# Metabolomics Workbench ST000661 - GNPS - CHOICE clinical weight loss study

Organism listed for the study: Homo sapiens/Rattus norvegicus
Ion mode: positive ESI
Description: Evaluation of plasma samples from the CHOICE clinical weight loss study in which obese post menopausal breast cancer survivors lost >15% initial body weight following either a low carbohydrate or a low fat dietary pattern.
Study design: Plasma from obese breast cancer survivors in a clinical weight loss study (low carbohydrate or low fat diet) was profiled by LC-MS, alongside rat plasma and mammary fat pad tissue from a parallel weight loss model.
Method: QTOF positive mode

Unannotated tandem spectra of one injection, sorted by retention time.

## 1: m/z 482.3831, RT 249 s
m/z,Intensität
153.055,351
165.091,486
225.068,142
419.358,387
429.339,490
433.375,197
447.339,1000
447.381,800
464.387,611

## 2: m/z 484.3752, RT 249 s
m/z,Intensität
159.124,8
177.092,25
220.140,19
322.255,45
323.222,11
370.243,24
426.309,39
484.373,1000

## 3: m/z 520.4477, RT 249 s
m/z,Intensität
59.063,441
60.082,19
177.055,98
182.152,99
182.160,50
194.085,103
200.164,313
211.057,107
235.235,75
236.128,57
264.246,40
433.356,102
460.398,158
502.367,495
502.425,275
503.320,55
520.448,1000

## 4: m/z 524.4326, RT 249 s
m/z,Intensität
104.120,59
153.055,71
184.081,78
293.212,65
419.357,117
461.363,123
464.323,165
479.381,712
483.315,210
483.343,1000
507.404,43

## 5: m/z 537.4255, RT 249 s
m/z,Intensität
59.065,226
59.074,54
195.034,34
293.213,21
371.090,31
477.111,36
537.426,1000

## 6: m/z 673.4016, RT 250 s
m/z,Intensität
116.969,68
195.036,1000
442.991,35
517.371,38
619.012,52
655.465,32
673.402,613

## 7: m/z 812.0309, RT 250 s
m/z,Intensität
441.985,108
515.902,44
531.897,45
575.959,54
617.171,30
618.008,1000
618.177,37
812.032,272

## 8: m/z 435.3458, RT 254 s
m/z,Intensität
69.075,17
127.089,70
145.103,25
195.035,355
314.984,92
315.000,37
353.264,39
369.250,80
375.010,81
417.311,128
417.336,170
417.353,149
435.344,1000

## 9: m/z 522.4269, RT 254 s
m/z,Intensität
59.065,248
59.073,78
195.037,126
341.017,42
429.085,94
445.115,262
464.374,49
522.427,1000

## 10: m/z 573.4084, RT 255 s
m/z,Intensität
59.063,263
59.075,72
116.968,126
152.987,52
195.036,1000
195.109,59
345.126,52
425.229,87
441.986,88
453.185,60
513.317,63
513.386,32
540.437,33
573.403,860

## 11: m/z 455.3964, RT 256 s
m/z,Intensität
171.062,33
455.399,1000

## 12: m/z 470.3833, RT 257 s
m/z,Intensität
173.115,299
195.036,35
337.275,347
337.309,185
429.276,157
435.351,1000
470.383,164

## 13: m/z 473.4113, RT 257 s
m/z,Intensität
116.967,203
189.103,146
195.034,311
203.116,65
232.977,46
237.084,117
279.099,329
279.165,38
416.393,124
426.371,235
444.380,208
444.401,64
455.332,194
455.401,1000

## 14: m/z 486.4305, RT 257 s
m/z,Intensität
195.069,66
468.352,1000
469.342,307

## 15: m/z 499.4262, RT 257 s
m/z,Intensität
59.064,554
127.079,23
271.121,34
305.169,72
379.275,140
499.425,1000

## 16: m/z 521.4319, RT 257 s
m/z,Intensität
59.064,291
109.103,30
195.033,199
416.331,175
428.369,236
503.359,320
521.426,1000

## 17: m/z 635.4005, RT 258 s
m/z,Intensität
116.971,39
195.035,1000
232.984,74
297.147,84
383.313,95
441.296,102
575.295,615
635.409,392

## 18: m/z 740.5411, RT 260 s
m/z,Intensität
184.070,203
184.075,203
217.155,107
219.177,211
306.115,153
339.288,107
383.247,114
423.223,120
441.246,230
441.280,138
491.369,404
505.349,131
505.385,156
507.423,99
519.408,133
522.276,167
547.390,393
581.400,202
599.480,125
599.504,1000
682.486,133
705.523,523
722.443,118
722.492,402
723.421,118
723.503,157
738.175,119
738.208,198

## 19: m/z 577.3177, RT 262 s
m/z,Intensität
217.017,106
217.034,133
239.001,645
293.213,154
377.274,22
378.283,66
383.291,545
517.252,77
536.260,157
536.294,26
577.322,1000

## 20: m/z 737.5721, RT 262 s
m/z,Intensität
719.497,19
719.516,13
737.573,1000

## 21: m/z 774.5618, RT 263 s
m/z,Intensität
184.073,143
185.078,32
533.415,23
615.493,21
615.516,12
670.310,32
739.482,13
756.502,20
756.553,379
774.555,1000

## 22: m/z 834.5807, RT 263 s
m/z,Intensität
184.072,68
195.047,6
293.214,35
505.348,5
507.387,20
521.340,31
537.349,26
545.427,5
627.464,17
649.518,35
678.455,47
798.565,19
799.575,108
816.591,58
817.603,29
834.589,1000

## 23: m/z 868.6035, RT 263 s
m/z,Intensität
184.073,50
683.513,45
791.374,49
850.545,84
868.615,1000

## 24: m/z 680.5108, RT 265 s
m/z,Intensität
155.103,20
155.115,20
195.034,22
217.013,82
383.245,324
491.370,344
491.391,35
620.288,59
663.451,27
680.504,1000

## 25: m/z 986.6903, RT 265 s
m/z,Intensität
293.210,111
367.243,16
559.357,11
641.430,20
641.459,13
659.450,312
755.517,10
829.529,14
829.552,13
833.570,10
865.577,20
933.650,12
951.655,203
968.673,21
969.675,21
986.691,1000

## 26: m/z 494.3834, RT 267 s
m/z,Intensität
59.066,108
59.069,28
98.067,54
240.007,84
360.318,361
376.292,140
396.311,72
405.357,182
417.345,111
434.249,75
436.310,340
447.346,191
461.318,117
476.374,158
494.390,1000

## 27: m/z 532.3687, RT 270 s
m/z,Intensität
116.969,117
195.036,1000
532.372,113

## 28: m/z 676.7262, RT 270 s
m/z,Intensität
303.305,48
304.309,56
321.315,113
322.319,101
338.342,1000
339.345,973

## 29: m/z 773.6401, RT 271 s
m/z,Intensität
184.073,88
376.288,142
436.309,1000
667.418,38
685.417,60
685.443,31
755.510,64
773.645,703

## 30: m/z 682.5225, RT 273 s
m/z,Intensität
171.100,12
217.017,11
227.128,69
244.170,11
277.216,27
293.208,10
337.273,127
344.349,14
345.348,11
351.252,96
367.260,12
383.242,29
385.255,11
435.347,45
491.374,67
493.387,44
507.368,45
515.409,46
517.389,17
547.400,66
613.482,213
622.315,27
629.493,14
630.517,12
631.494,84
647.492,45
664.428,11
682.523,1000

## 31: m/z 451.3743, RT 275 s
m/z,Intensität
59.062,16
109.101,7
116.970,30
391.278,55
432.960,102
433.374,73
451.371,1000

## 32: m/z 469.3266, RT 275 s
m/z,Intensität
195.035,14
203.030,151
203.048,22
469.328,1000

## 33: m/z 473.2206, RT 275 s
m/z,Intensität
147.020,116
147.117,38
165.030,44
229.004,49
305.034,44
361.095,87
361.194,52
417.159,1000
417.253,32
473.222,378

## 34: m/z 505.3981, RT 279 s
m/z,Intensität
59.063,159
109.105,53
127.092,13
151.075,42
193.128,126
263.168,55
305.212,99
403.359,23
417.369,269
417.383,162
445.371,131
505.392,1000

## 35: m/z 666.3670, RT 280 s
m/z,Intensität
433.153,30
453.121,33
509.183,128
565.245,67
621.309,1000
666.367,936

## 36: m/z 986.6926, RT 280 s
m/z,Intensität
195.035,65
275.200,19
293.212,118
559.364,25
641.423,11
641.451,28
659.449,319
769.485,10
851.560,10
933.637,12
951.654,220
952.828,11
968.637,12
968.682,14
968.720,12
969.622,11
969.670,31
986.687,1000

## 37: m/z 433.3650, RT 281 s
m/z,Intensität
57.076,106
147.020,128
155.072,623
167.081,45
195.035,98
197.045,148
244.990,110
321.032,441
377.095,923
415.173,72
433.371,1000

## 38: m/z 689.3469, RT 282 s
m/z,Intensität
69.048,221
621.311,136
629.341,17
689.349,1000

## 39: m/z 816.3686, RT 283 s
m/z,Intensität
116.969,91
195.036,1000
196.039,188

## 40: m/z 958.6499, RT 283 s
m/z,Intensität
335.175,21
337.272,21
338.342,269
453.123,22
509.187,52
565.247,79
621.308,685
922.703,21
958.642,1000

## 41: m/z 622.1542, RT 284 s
m/z,Intensität
215.143,50
216.147,35
223.052,284
224.056,113
241.063,34
271.206,103
272.209,106
279.115,187
280.117,128
335.178,151
336.181,155
377.094,31
397.061,52
398.062,51
433.154,88
434.158,75
453.123,236
454.126,289
509.185,526
510.189,1000
565.246,263
566.250,717
620.342,38

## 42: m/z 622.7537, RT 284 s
m/z,Intensität
215.143,46
216.148,42
223.052,237
224.056,130
241.062,37
271.206,81
272.209,115
279.115,147
280.119,136
335.177,111
336.181,139
397.061,48
398.064,55
433.153,88
434.158,117
453.123,165
454.127,302
509.186,291
510.189,1000
565.248,93
566.251,690
620.344,36

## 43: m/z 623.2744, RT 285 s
m/z,Intensität
215.144,38
216.145,32
223.051,153
224.056,127
225.058,52
271.205,59
272.210,88
273.212,63
279.114,117
280.118,129
281.120,73
335.177,92
336.180,140
337.182,115
398.065,40
399.062,44
434.157,81
435.159,72
453.122,64
454.126,199
455.127,272
509.184,80
510.188,564
511.192,1000
566.251,208
567.254,798

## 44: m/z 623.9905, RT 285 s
m/z,Intensität
148.124,53
223.053,274
224.058,228
225.054,95
272.208,179
273.225,107
279.124,121
280.116,119
281.123,175
336.199,66
337.190,53
398.065,238
399.069,70
433.157,174
435.162,90
453.135,61
454.129,256
455.124,319
509.192,73
510.187,494
511.193,1000
511.226,106
512.176,131
512.202,65
566.251,129
567.250,718
568.252,77
621.340,90

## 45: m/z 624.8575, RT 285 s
m/z,Intensität
160.086,37
193.041,161
223.053,367
337.184,53
455.123,370
509.179,196
511.188,359
511.198,327
512.185,379
512.198,1000
562.462,69
568.252,605
568.273,266

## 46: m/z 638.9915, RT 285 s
m/z,Intensität
223.052,58
271.205,40
279.114,39
335.177,65
453.124,83
509.186,265
510.190,50
565.248,217
566.254,61
621.310,1000
622.314,408

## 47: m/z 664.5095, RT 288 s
m/z,Intensität
293.212,278
337.273,252
367.247,226
470.327,38
547.393,36
622.323,40
623.322,43
629.477,1000
647.492,78
664.505,668

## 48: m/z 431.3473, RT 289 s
m/z,Intensität
116.969,198
134.978,54
167.071,49
195.036,698
237.083,1000
431.352,909

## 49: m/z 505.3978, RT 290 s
m/z,Intensität
59.065,118
83.086,12
137.061,44
165.090,38
167.071,23
195.036,12
205.120,18
207.139,24
221.153,13
245.190,12
249.182,12
277.211,14
291.228,13
319.244,18
331.120,19
333.237,28
385.350,30
385.367,15
389.303,20
399.363,46
403.355,165
417.374,81
427.367,58
445.368,326
463.368,22
476.375,11
487.385,17
505.391,1000

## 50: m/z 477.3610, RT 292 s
m/z,Intensität
59.064,29
59.071,19
125.058,14
137.057,15
195.035,88
283.120,64
417.162,77
417.338,103
431.357,118
435.363,26
443.378,27
477.354,1000

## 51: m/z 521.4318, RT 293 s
m/z,Intensität
59.065,145
59.073,26
293.210,220
431.344,142
521.430,1000
